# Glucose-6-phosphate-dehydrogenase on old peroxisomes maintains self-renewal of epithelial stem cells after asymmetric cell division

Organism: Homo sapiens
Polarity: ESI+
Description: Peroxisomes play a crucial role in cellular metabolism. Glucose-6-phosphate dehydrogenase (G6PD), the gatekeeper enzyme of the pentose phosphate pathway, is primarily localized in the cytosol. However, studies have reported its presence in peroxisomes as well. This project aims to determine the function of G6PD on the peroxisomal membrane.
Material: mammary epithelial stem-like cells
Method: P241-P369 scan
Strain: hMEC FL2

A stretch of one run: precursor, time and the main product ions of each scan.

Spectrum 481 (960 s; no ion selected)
m/z (Th)	INTENSITY
628.000	293
642.000	613
698.200	999
698.800	316
700.200	556
700.800	444
732.700	768
733.300	489
733.800	412
744.500	449
758.900	430
760.500	603
761.900	387
810.800	293

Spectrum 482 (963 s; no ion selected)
m/z (Th)	INTENSITY
602.800	231
616.200	249
642.500	254
664.200	231
671.400	232
698.300	999
699.400	389
700.300	292
701.000	248
732.800	605
733.600	377
760.700	287
822.200	271
827.100	398

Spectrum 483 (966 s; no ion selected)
m/z (Th)	INTENSITY
642.700	569
697.700	582
698.500	916
699.500	597
700.800	509
701.800	447
718.800	488
732.200	663
732.900	999
734.000	705
755.000	380
758.900	416
760.200	427
800.400	440

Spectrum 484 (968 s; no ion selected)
m/z (Th)	INTENSITY
618.000	311
620.600	290
642.500	317
643.000	331
684.100	290
698.400	999
715.500	290
732.800	702
733.700	354
758.300	587
758.800	737
764.500	486
765.600	291
834.300	290

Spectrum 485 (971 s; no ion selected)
m/z (Th)	INTENSITY
615.000	435
616.800	424
642.200	484
643.600	631
698.700	566
699.400	513
700.500	623
732.000	761
732.700	999
733.900	480
758.400	582
758.800	527
759.200	508
799.100	451

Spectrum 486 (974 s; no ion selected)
m/z (Th)	INTENSITY
602.200	763
627.700	498
638.900	627
664.800	497
698.600	852
700.500	999
701.900	497
704.000	497
732.500	835
734.900	606
758.100	884
759.900	541
776.800	512
804.200	497

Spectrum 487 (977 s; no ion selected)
m/z (Th)	INTENSITY
600.500	459
614.500	613
642.000	608
669.800	645
698.100	574
731.500	796
732.300	613
733.000	546
749.100	460
758.400	686
759.000	999
760.100	785
785.800	621
810.600	460

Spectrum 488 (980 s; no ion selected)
m/z (Th)	INTENSITY
640.200	486
641.500	502
642.000	419
646.200	419
647.700	421
668.800	538
698.700	610
712.700	419
717.300	435
732.700	999
758.300	667
759.000	670
759.500	441
761.000	690

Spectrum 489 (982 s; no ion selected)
m/z (Th)	INTENSITY
643.500	721
668.200	720
692.600	999
694.900	719
698.100	719
698.700	972
707.800	518
724.800	707
732.600	828
737.700	520
741.300	519
757.900	832
759.900	852
761.200	727

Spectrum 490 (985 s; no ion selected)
m/z (Th)	INTENSITY
653.100	824
668.700	865
698.600	952
700.600	730
701.700	779
732.200	788
732.600	865
733.200	728
749.300	612
758.800	999
760.700	619
806.400	746
816.300	614
835.300	794

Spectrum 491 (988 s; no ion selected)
m/z (Th)	INTENSITY
601.400	574
622.000	573
627.600	575
642.100	937
669.000	999
675.600	702
735.200	642
744.600	574
754.400	911
759.600	622
772.800	974
785.700	633
813.200	573
828.100	574

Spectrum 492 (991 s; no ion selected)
m/z (Th)	INTENSITY
613.600	686
621.000	812
641.900	603
652.400	823
700.100	699
708.100	580
711.800	999
717.900	645
732.400	585
734.600	649
736.000	581
762.500	580
776.800	580
791.700	582
